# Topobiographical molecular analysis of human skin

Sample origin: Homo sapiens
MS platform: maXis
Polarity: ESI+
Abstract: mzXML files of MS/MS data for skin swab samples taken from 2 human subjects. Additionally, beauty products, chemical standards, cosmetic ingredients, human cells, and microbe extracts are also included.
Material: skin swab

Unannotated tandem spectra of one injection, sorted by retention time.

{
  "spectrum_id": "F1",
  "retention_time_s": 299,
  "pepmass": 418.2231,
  "mz_values": [101.059, 111.042, 129.053, 183.099, 201.110, 202.115, 217.080, 255.157, 311.145, 329.156, 330.160, 383.202, 401.215, 402.218, 403.218],
  "intensity_values": [7, 10, 11, 7, 44, 6, 5, 4, 4, 30, 5, 3, 100, 26, 5]
}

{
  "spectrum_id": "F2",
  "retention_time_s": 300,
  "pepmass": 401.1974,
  "mz_values": [101.058, 111.042, 129.053, 147.063, 153.091, 163.072, 164.079, 183.101, 184.102, 201.110, 202.113, 205.063, 255.160, 256.165, 259.092, 259.148, 273.165, 281.134, 293.147, 311.153, 329.157, 330.159, 349.233, 364.185, 382.076, 383.203, 384.212, 399.218, 399.243, 399.305],
  "intensity_values": [10, 16, 33, 7, 3, 17, 6, 22, 8, 100, 10, 3, 8, 4, 4, 4, 7, 3, 3, 6, 22, 4, 3, 4, 3, 5, 4, 6, 4, 8]
}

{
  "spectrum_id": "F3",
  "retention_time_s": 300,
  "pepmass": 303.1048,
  "mz_values": [108.083, 121.098, 137.133, 177.091, 181.082, 195.080, 197.023, 197.051, 213.158, 216.074, 216.129, 223.115, 224.141, 231.139, 232.216, 253.006, 256.262, 267.154, 275.092, 280.121, 284.993, 285.275, 301.134],
  "intensity_values": [53, 53, 76, 50, 100, 71, 53, 50, 53, 66, 66, 55, 74, 53, 50, 53, 61, 58, 61, 53, 58, 53, 58]
}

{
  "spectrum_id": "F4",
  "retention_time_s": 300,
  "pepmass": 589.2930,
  "mz_values": [107.082, 108.089, 111.080, 125.091, 135.080, 153.090, 171.100, 175.095, 213.108, 227.125, 228.128, 231.119, 245.135, 365.136, 365.200, 371.201, 379.207, 383.203, 384.208, 385.215, 397.220, 398.219, 401.215, 402.215, 415.230, 416.233, 417.234, 535.287, 536.304, 553.298, 554.298, 555.308, 557.332, 571.309, 572.313, 587.351],
  "intensity_values": [12, 6, 8, 15, 5, 9, 6, 8, 32, 97, 12, 7, 13, 7, 6, 8, 7, 83, 17, 8, 35, 22, 100, 33, 87, 12, 5, 15, 6, 66, 17, 8, 5, 94, 28, 5]
}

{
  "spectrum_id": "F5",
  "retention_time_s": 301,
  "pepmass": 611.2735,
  "mz_values": [105.072, 144.087, 147.080, 163.075, 194.043, 203.026, 211.004, 223.159, 231.048, 240.993, 256.067, 259.044, 265.140, 275.228, 283.154, 290.152, 309.168, 311.178, 311.258, 334.148, 343.200, 385.215, 390.010, 393.228, 416.059, 416.239, 434.074, 441.264, 443.338, 457.277, 475.238, 478.320, 493.232, 573.321, 596.329, 603.106],
  "intensity_values": [62, 56, 59, 64, 54, 56, 67, 54, 56, 54, 59, 56, 54, 62, 72, 54, 59, 69, 59, 59, 62, 56, 64, 59, 82, 62, 100, 54, 62, 69, 69, 54, 95, 64, 59, 56]
}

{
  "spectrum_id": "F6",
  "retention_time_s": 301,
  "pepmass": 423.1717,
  "mz_values": [95.083, 101.059, 122.107, 124.081, 146.105, 147.117, 177.089, 218.089, 235.131, 241.062, 253.136, 257.140, 259.152, 263.085, 266.135, 267.106, 274.117, 324.157, 341.150, 376.219, 379.140, 385.285, 387.262, 389.274, 391.244, 393.232, 404.233, 406.214, 407.279, 420.274, 421.214, 421.243],
  "intensity_values": [54, 57, 57, 65, 70, 81, 68, 62, 68, 35, 51, 51, 51, 65, 59, 54, 59, 51, 54, 59, 62, 100, 51, 57, 54, 51, 57, 65, 54, 57, 41, 51]
}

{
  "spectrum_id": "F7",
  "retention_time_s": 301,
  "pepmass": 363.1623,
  "mz_values": [99.043, 105.032, 106.036, 127.109, 141.128, 163.074, 164.076, 165.084, 169.084, 177.088, 178.092, 189.104, 194.123, 203.120, 215.178, 231.166, 241.135, 243.095, 247.064, 262.109, 265.127, 269.146, 275.155, 276.089, 284.152, 289.208, 297.064, 307.259, 329.989, 345.210, 347.233, 361.241],
  "intensity_values": [8, 36, 9, 7, 7, 100, 31, 12, 20, 34, 9, 8, 9, 8, 9, 10, 23, 15, 8, 7, 8, 9, 9, 8, 9, 7, 7, 7, 7, 9, 9, 8]
}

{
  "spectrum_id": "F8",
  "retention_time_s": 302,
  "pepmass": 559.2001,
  "mz_values": [109.105, 125.093, 144.113, 200.119, 204.957, 213.102, 219.071, 227.122, 229.163, 245.067, 251.102, 258.743, 308.204, 317.211, 337.095, 352.078, 365.132, 365.221, 366.035, 412.170, 415.221, 417.702, 419.182, 419.235, 423.200, 441.711, 455.730, 480.479, 498.500, 503.323, 509.350, 519.314, 522.316, 523.363, 539.310, 545.327],
  "intensity_values": [36, 45, 30, 32, 32, 32, 41, 38, 34, 28, 35, 32, 36, 35, 58, 30, 100, 34, 28, 31, 30, 28, 30, 31, 32, 30, 32, 28, 32, 41, 32, 28, 30, 81, 32, 30]
}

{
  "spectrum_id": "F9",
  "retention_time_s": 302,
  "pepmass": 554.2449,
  "mz_values": [105.033, 105.068, 107.086, 111.041, 125.091, 137.037, 137.128, 145.096, 161.096, 163.107, 177.087, 181.047, 201.088, 245.140, 273.180, 278.114, 282.097, 297.955, 358.070, 364.105, 381.125, 393.232, 408.200, 434.660, 458.723, 509.237, 518.313, 519.333, 536.322, 536.388, 537.241, 538.212, 538.247, 538.318, 551.331, 552.371],
  "intensity_values": [43, 23, 22, 37, 22, 22, 18, 19, 26, 25, 41, 22, 19, 23, 24, 20, 22, 19, 22, 19, 21, 21, 22, 27, 22, 20, 23, 24, 26, 21, 100, 21, 28, 20, 32, 20]
}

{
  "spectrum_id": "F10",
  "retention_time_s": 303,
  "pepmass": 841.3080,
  "mz_values": [92.056, 95.046, 103.054, 117.067, 128.059, 143.083, 149.093, 165.068, 167.082, 169.100, 170.105, 179.088, 195.066, 199.132, 222.139, 227.108, 242.929, 252.146, 253.098, 338.176, 339.188, 355.203, 358.207, 369.218, 376.057, 376.177, 421.196, 446.273, 454.106, 461.171, 477.216, 481.216, 541.250, 700.305, 727.974, 800.819],
  "intensity_values": [35, 47, 40, 47, 35, 49, 37, 51, 41, 38, 38, 35, 34, 34, 37, 34, 35, 38, 37, 34, 100, 34, 62, 54, 37, 34, 57, 41, 34, 35, 41, 62, 43, 46, 35, 35]
}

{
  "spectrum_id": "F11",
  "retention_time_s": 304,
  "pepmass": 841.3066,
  "mz_values": [91.055, 95.048, 105.067, 109.067, 129.066, 131.085, 143.084, 149.059, 160.994, 171.073, 171.120, 179.081, 180.098, 191.121, 192.093, 196.119, 198.108, 213.132, 227.139, 243.136, 247.142, 324.182, 339.213, 410.255, 414.239, 421.189, 421.241, 470.155, 523.759, 529.696, 541.239, 542.250, 590.368, 601.251, 602.266, 839.320],
  "intensity_values": [36, 46, 34, 36, 43, 34, 36, 38, 36, 39, 41, 39, 36, 41, 36, 36, 36, 38, 57, 38, 38, 41, 38, 36, 41, 79, 48, 41, 44, 36, 100, 52, 46, 74, 59, 44]
}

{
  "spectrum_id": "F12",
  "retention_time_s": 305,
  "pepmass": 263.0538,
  "mz_values": [139.072, 145.098, 145.124, 154.074, 154.981, 166.076, 177.056, 178.993, 181.090, 192.134, 195.139, 205.125, 209.150, 215.021, 233.059, 245.224, 250.073, 251.112, 261.109, 261.187, 261.236],
  "intensity_values": [9, 4, 4, 4, 5, 4, 4, 4, 4, 7, 4, 8, 5, 5, 5, 4, 4, 4, 100, 5, 4]
}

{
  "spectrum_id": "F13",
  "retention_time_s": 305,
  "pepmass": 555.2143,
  "mz_values": [105.067, 111.081, 117.068, 119.083, 128.057, 131.082, 137.030, 145.100, 152.075, 157.117, 173.131, 179.147, 191.106, 199.086, 207.112, 234.168, 243.065, 245.149, 260.130, 293.211, 294.209, 297.201, 321.122, 335.188, 375.186, 385.227, 397.216, 399.164, 399.234, 403.658, 455.217, 475.130, 495.207, 496.217, 503.325, 553.288],
  "intensity_values": [31, 31, 63, 43, 33, 100, 40, 40, 33, 33, 52, 37, 33, 33, 36, 37, 34, 31, 31, 52, 34, 31, 36, 33, 36, 33, 33, 34, 79, 34, 42, 43, 61, 46, 63, 49]
}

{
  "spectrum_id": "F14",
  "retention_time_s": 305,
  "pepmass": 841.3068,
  "mz_values": [95.047, 105.069, 107.048, 109.061, 115.052, 117.069, 119.083, 121.060, 128.063, 129.071, 133.093, 142.068, 145.108, 155.080, 158.106, 159.112, 171.112, 178.082, 181.111, 184.117, 193.106, 195.113, 205.091, 207.114, 213.036, 225.163, 233.127, 233.168, 245.059, 279.169, 331.968, 339.189, 385.188, 481.236, 541.243, 548.543],
  "intensity_values": [39, 39, 69, 42, 69, 37, 40, 39, 40, 39, 44, 39, 50, 53, 40, 37, 37, 55, 53, 40, 37, 61, 39, 61, 37, 40, 60, 39, 37, 100, 40, 60, 39, 68, 45, 40]
}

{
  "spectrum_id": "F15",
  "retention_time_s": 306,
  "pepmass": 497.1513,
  "mz_values": [97.068, 109.063, 120.061, 147.109, 161.027, 164.071, 183.099, 185.009, 205.000, 227.169, 245.131, 247.136, 257.060, 259.098, 261.108, 290.087, 295.188, 304.151, 309.133, 310.165, 350.256, 400.214, 422.217, 431.227, 441.364, 444.280, 461.307, 463.321, 464.323, 467.219, 476.270, 476.307, 479.208, 481.378, 494.243, 495.289],
  "intensity_values": [28, 26, 24, 24, 23, 28, 37, 28, 27, 23, 23, 31, 27, 24, 100, 23, 34, 32, 28, 23, 24, 27, 24, 23, 26, 39, 23, 32, 40, 26, 26, 24, 29, 28, 24, 37]
}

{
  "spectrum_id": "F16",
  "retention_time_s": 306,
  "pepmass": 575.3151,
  "mz_values": [107.084, 125.094, 135.079, 153.090, 171.097, 209.157, 227.125, 228.126, 229.139, 245.135, 246.142, 247.141, 261.108, 293.211, 313.200, 334.205, 337.103, 365.135, 369.225, 370.228, 385.253, 387.236, 388.240, 397.220, 399.233, 415.229, 416.235, 417.240, 437.250, 455.267, 539.321, 540.325, 555.354, 557.330, 558.335, 559.334],
  "intensity_values": [5, 9, 6, 6, 11, 5, 68, 17, 6, 23, 5, 4, 10, 5, 7, 5, 29, 5, 46, 12, 6, 100, 18, 16, 7, 43, 9, 8, 4, 6, 48, 16, 6, 77, 28, 5]
}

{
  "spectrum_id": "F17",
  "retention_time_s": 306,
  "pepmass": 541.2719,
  "mz_values": [107.083, 124.079, 127.107, 135.036, 142.070, 149.098, 151.110, 159.112, 163.113, 173.102, 174.130, 191.022, 193.158, 199.105, 215.026, 227.169, 229.145, 279.123, 283.114, 283.150, 311.209, 321.924, 363.252, 371.135, 383.056, 442.488, 455.141, 487.293, 487.335, 498.492, 503.308, 505.348, 507.364, 508.009, 509.354, 539.276],
  "intensity_values": [53, 56, 49, 51, 49, 58, 60, 49, 49, 56, 47, 53, 100, 60, 53, 64, 53, 51, 49, 84, 53, 76, 58, 51, 56, 53, 51, 49, 56, 73, 69, 49, 71, 49, 53, 62]
}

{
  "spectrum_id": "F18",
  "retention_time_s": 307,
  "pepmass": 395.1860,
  "mz_values": [105.031, 111.039, 111.084, 123.040, 123.086, 123.113, 127.113, 129.052, 154.099, 175.049, 177.089, 178.092, 185.033, 191.149, 195.103, 201.111, 209.115, 219.089, 227.064, 227.103, 231.172, 247.134, 253.208, 263.167, 267.151, 269.153, 273.166, 274.164, 300.049, 307.144, 329.172, 343.255, 361.235, 376.244, 379.299, 393.219],
  "intensity_values": [33, 6, 3, 8, 4, 3, 3, 6, 3, 3, 100, 13, 4, 4, 8, 12, 4, 4, 4, 3, 3, 3, 4, 4, 3, 4, 16, 4, 3, 4, 3, 4, 4, 4, 4, 7]
}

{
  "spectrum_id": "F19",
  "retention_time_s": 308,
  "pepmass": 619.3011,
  "mz_values": [101.058, 111.043, 129.053, 155.104, 183.097, 201.110, 202.113, 203.116, 227.128, 245.134, 255.156, 273.167, 274.172, 291.177, 401.214, 402.216, 473.272, 474.277, 529.261, 530.264, 601.320, 602.322, 603.328],
  "intensity_values": [10, 39, 20, 3, 6, 96, 16, 3, 3, 3, 4, 65, 16, 7, 100, 27, 24, 8, 14, 7, 96, 37, 10]
}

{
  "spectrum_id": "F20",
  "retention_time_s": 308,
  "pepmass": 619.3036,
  "mz_values": [101.058, 111.043, 129.053, 137.092, 183.100, 201.110, 202.116, 203.113, 273.168, 274.171, 291.177, 399.204, 401.214, 402.218, 403.221, 473.274, 474.278, 475.279, 491.283, 529.262, 530.260, 581.330, 601.319, 602.321, 603.325, 604.322],
  "intensity_values": [17, 35, 20, 3, 4, 91, 12, 4, 43, 11, 7, 6, 100, 24, 4, 21, 7, 4, 5, 19, 4, 3, 97, 33, 9, 3]
}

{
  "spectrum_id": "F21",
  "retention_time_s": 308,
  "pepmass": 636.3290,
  "mz_values": [101.058, 106.036, 111.042, 112.045, 129.052, 183.100, 199.096, 201.110, 202.111, 203.116, 257.067, 273.166, 274.169, 291.177, 337.098, 365.141, 401.213, 402.217, 419.221, 473.270, 474.279, 491.280, 529.261, 530.267, 601.319, 602.319, 603.322, 619.329, 620.332, 621.335],
  "intensity_values": [12, 3, 22, 4, 16, 3, 3, 58, 7, 3, 4, 37, 4, 8, 4, 4, 67, 16, 4, 21, 7, 6, 15, 3, 100, 22, 7, 24, 9, 3]
}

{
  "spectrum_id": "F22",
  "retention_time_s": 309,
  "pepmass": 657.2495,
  "mz_values": [101.055, 107.046, 111.045, 129.018, 131.089, 197.018, 213.080, 213.138, 236.113, 239.061, 241.079, 247.155, 257.066, 259.076, 275.077, 276.080, 288.079, 293.093, 311.213, 319.197, 323.112, 360.201, 365.133, 374.232, 381.148, 430.179, 441.183, 457.176, 469.230, 533.739, 557.093, 590.710, 617.013, 641.358, 653.347, 655.327],
  "intensity_values": [14, 14, 15, 14, 19, 14, 26, 15, 15, 14, 34, 15, 53, 14, 100, 28, 14, 25, 15, 15, 18, 15, 31, 17, 15, 15, 20, 33, 25, 15, 16, 17, 14, 25, 17, 41]
}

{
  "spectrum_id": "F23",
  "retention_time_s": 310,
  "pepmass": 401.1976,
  "mz_values": [101.058, 111.042, 129.053, 183.099, 201.110, 202.114, 255.156, 273.168],
  "intensity_values": [12, 27, 7, 9, 100, 11, 14, 28]
}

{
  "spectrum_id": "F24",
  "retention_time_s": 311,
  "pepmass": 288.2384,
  "mz_values": [95.082, 106.085, 107.088, 227.199, 228.201, 270.239, 271.246],
  "intensity_values": [3, 100, 6, 42, 9, 9, 3]
}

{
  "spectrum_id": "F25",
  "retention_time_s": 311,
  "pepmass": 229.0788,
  "mz_values": [110.103, 123.009, 123.084, 129.019, 138.987, 141.019, 147.031, 154.981, 157.018, 166.999, 170.040, 172.987, 179.049, 183.099, 185.013, 187.059, 193.053, 196.053, 196.120, 197.087, 203.018, 206.089, 207.006, 209.056, 209.147, 211.082, 220.087, 221.027, 227.124, 227.201],
  "intensity_values": [42, 71, 38, 42, 36, 100, 42, 47, 76, 44, 42, 51, 45, 42, 36, 53, 49, 45, 38, 45, 78, 45, 36, 36, 36, 36, 49, 55, 71, 100]
}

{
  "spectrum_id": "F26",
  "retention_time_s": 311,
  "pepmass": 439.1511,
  "mz_values": [143.105, 156.992, 177.122, 197.124, 201.047, 201.110, 202.112, 207.023, 210.049, 236.092, 237.067, 239.098, 239.141, 244.135, 253.180, 273.045, 344.085, 345.093, 383.185, 401.217, 401.266, 402.225, 421.353, 437.193, 437.249],
  "intensity_values": [16, 17, 34, 16, 21, 50, 15, 19, 17, 20, 17, 15, 16, 17, 16, 15, 25, 15, 15, 18, 17, 29, 12, 100, 13]
}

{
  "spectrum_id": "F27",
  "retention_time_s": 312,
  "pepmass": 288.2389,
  "mz_values": [88.075, 89.986, 95.085, 106.085, 107.086, 123.082, 123.115, 165.160, 177.085, 183.174, 184.174, 185.052, 189.128, 191.176, 195.000, 197.006, 201.113, 225.082, 226.082, 227.198, 228.205, 235.137, 238.011, 239.006, 251.165, 257.121, 270.241],
  "intensity_values": [4, 4, 4, 100, 5, 3, 4, 4, 3, 4, 4, 4, 3, 6, 3, 3, 4, 3, 3, 55, 11, 4, 4, 3, 4, 3, 14]
}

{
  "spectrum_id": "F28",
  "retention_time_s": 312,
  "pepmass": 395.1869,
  "mz_values": [105.031, 111.041, 125.135, 129.053, 131.057, 171.917, 177.089, 178.090, 183.099, 195.100, 197.054, 201.110, 202.114, 207.012, 217.109, 225.157, 228.126, 229.100, 257.153, 273.170, 289.136, 315.047, 377.194, 378.195, 378.258, 392.156],
  "intensity_values": [16, 4, 3, 7, 3, 4, 100, 15, 8, 3, 3, 23, 4, 3, 3, 3, 4, 4, 3, 11, 3, 3, 11, 3, 5, 3]
}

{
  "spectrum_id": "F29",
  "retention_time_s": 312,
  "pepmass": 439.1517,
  "mz_values": [121.004, 123.084, 139.116, 141.017, 151.112, 183.102, 206.163, 215.145, 218.071, 254.164, 264.005, 269.061, 271.271, 319.083, 319.133, 337.087, 339.142, 341.677, 351.146, 364.181, 373.205, 384.216, 385.277, 401.252, 406.735, 419.276, 420.201, 437.188, 437.246],
  "intensity_values": [53, 49, 65, 46, 51, 49, 58, 49, 56, 46, 46, 53, 44, 44, 60, 51, 46, 46, 46, 51, 51, 53, 44, 37, 63, 40, 49, 100, 33]
}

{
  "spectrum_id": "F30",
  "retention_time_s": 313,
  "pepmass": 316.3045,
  "mz_values": [105.032, 106.009, 106.035, 107.050, 117.001, 125.091, 138.998, 149.058, 150.061, 151.157, 178.095, 185.009, 189.123, 197.013, 199.057, 210.084, 217.076, 226.084, 226.163, 227.089, 229.090, 233.047, 235.083, 236.193, 261.089, 262.218, 263.240, 267.147, 268.268, 269.071, 269.257, 275.078, 276.087, 278.095, 281.230, 283.167],
  "intensity_values": [32, 6, 5, 7, 5, 5, 6, 100, 22, 6, 8, 6, 7, 5, 8, 5, 7, 38, 7, 11, 11, 6, 7, 6, 8, 5, 5, 5, 5, 7, 5, 17, 8, 6, 6, 6]
}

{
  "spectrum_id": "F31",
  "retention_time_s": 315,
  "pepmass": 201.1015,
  "mz_values": [101.060, 111.043, 112.046, 121.068, 129.053, 129.094, 130.058, 137.094, 147.065, 148.067, 155.102, 183.098, 184.104],
  "intensity_values": [35, 100, 23, 10, 63, 9, 16, 9, 25, 12, 11, 23, 11]
}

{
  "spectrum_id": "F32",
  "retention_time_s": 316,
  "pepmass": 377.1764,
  "mz_values": [103.072, 104.059, 105.032, 107.084, 109.098, 111.041, 121.099, 127.077, 129.055, 133.105, 135.115, 149.059, 149.132, 151.110, 155.103, 155.120, 157.121, 159.077, 165.086, 177.089, 181.079, 187.026, 189.123, 191.177, 192.176, 195.097, 201.112, 209.190, 213.108, 253.216, 254.217, 305.098, 343.237, 357.227, 358.219, 360.201],
  "intensity_values": [7, 7, 46, 7, 7, 18, 15, 7, 8, 8, 21, 7, 11, 12, 7, 7, 40, 7, 7, 100, 8, 7, 10, 57, 14, 10, 12, 10, 12, 11, 10, 8, 7, 20, 8, 7]
}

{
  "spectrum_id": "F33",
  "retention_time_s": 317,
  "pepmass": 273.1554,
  "mz_values": [91.051, 111.043, 117.938, 123.111, 129.054, 130.058, 137.094, 146.969, 147.068, 173.149, 183.098, 185.130, 195.978, 197.011, 201.111, 202.119, 203.120, 218.202, 231.087, 257.245, 259.018, 259.226, 271.137],
  "intensity_values": [18, 100, 18, 17, 47, 22, 17, 19, 19, 19, 33, 22, 22, 19, 56, 32, 21, 15, 23, 27, 22, 16, 17]
}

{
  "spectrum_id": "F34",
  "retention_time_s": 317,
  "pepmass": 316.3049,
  "mz_values": [88.080, 91.042, 105.032, 106.084, 139.147, 149.057, 150.060, 157.014, 159.030, 168.077, 177.090, 181.116, 195.125, 196.076, 197.104, 205.085, 207.140, 221.032, 226.084, 228.066, 235.118, 238.079, 241.104, 254.088, 255.231, 255.266, 256.079, 256.230, 270.031, 272.123, 279.190, 279.223, 281.820, 298.178, 314.273, 314.345],
  "intensity_values": [4, 6, 20, 12, 5, 100, 15, 5, 4, 12, 7, 4, 4, 7, 4, 5, 5, 4, 13, 4, 4, 4, 5, 4, 10, 4, 4, 4, 5, 5, 4, 4, 4, 4, 6, 4]
}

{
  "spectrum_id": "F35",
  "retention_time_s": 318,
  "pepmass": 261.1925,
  "mz_values": [95.050, 123.040, 136.115, 139.076, 139.114, 151.103, 157.060, 169.085, 176.042, 177.093, 185.152, 185.176, 186.160, 187.007, 209.154, 225.183, 226.085, 232.137, 243.170, 247.092, 259.086],
  "intensity_values": [12, 12, 10, 13, 10, 11, 12, 10, 14, 13, 100, 12, 11, 9, 10, 17, 13, 14, 12, 12, 9]
}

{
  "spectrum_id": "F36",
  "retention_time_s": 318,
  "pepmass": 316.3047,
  "mz_values": [105.033, 106.035, 106.083, 149.058, 150.061, 151.065, 155.103, 168.082, 177.090, 178.097, 197.010, 226.082, 255.227],
  "intensity_values": [36, 6, 8, 100, 22, 4, 5, 5, 14, 4, 4, 8, 7]
}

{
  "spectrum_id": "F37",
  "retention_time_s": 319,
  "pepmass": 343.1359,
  "mz_values": [105.031, 106.035, 109.096, 127.108, 129.089, 151.069, 151.144, 163.074, 164.078, 165.081, 171.102, 191.041, 209.154, 209.200, 226.089, 235.085, 237.070, 265.020, 273.039, 277.147, 300.973, 305.171, 307.084, 307.161, 327.082, 340.205],
  "intensity_values": [43, 7, 4, 4, 4, 4, 4, 100, 11, 3, 3, 4, 4, 4, 5, 4, 4, 4, 4, 4, 4, 4, 4, 3, 5, 3]
}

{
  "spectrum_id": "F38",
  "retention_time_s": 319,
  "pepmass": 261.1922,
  "mz_values": [109.098, 117.089, 127.109, 143.105, 146.029, 149.103, 156.144, 183.104, 185.152, 186.154, 191.041, 210.084, 211.108, 217.039, 227.025, 251.143, 259.091, 259.152],
  "intensity_values": [14, 17, 15, 13, 15, 18, 18, 15, 100, 13, 12, 13, 12, 15, 13, 19, 12, 12]
}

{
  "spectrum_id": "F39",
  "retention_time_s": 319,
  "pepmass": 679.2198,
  "mz_values": [133.102, 145.103, 147.993, 165.086, 197.009, 201.110, 219.139, 223.020, 242.080, 243.152, 259.155, 260.155, 284.135, 333.157, 337.101, 338.103, 338.161, 339.098, 365.133, 366.140, 367.132, 369.258, 391.043, 397.292, 405.205, 435.059, 443.178, 469.280, 473.333, 487.302, 503.319, 535.398, 564.390, 570.746, 624.423, 672.347],
  "intensity_values": [8, 7, 6, 6, 6, 6, 6, 6, 6, 6, 6, 6, 8, 6, 66, 18, 6, 6, 100, 25, 8, 6, 6, 6, 7, 6, 6, 7, 6, 6, 6, 6, 6, 6, 6, 6]
}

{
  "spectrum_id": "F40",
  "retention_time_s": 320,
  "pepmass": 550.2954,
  "mz_values": [101.058, 111.042, 115.074, 116.077, 129.052, 201.109, 211.175, 235.134, 268.137, 273.166, 274.172, 289.928, 315.179, 316.183, 317.181, 333.184, 337.102, 338.107, 401.215, 401.264, 402.217, 443.227, 445.233, 461.236, 473.273, 474.275, 513.350, 515.280, 516.288, 517.285, 526.995, 533.290, 534.301, 535.306, 547.363, 548.344],
  "intensity_values": [9, 27, 76, 10, 8, 23, 5, 4, 4, 100, 17, 4, 97, 21, 5, 11, 5, 4, 78, 5, 15, 11, 5, 4, 23, 16, 8, 38, 13, 6, 4, 31, 12, 4, 9, 5]
}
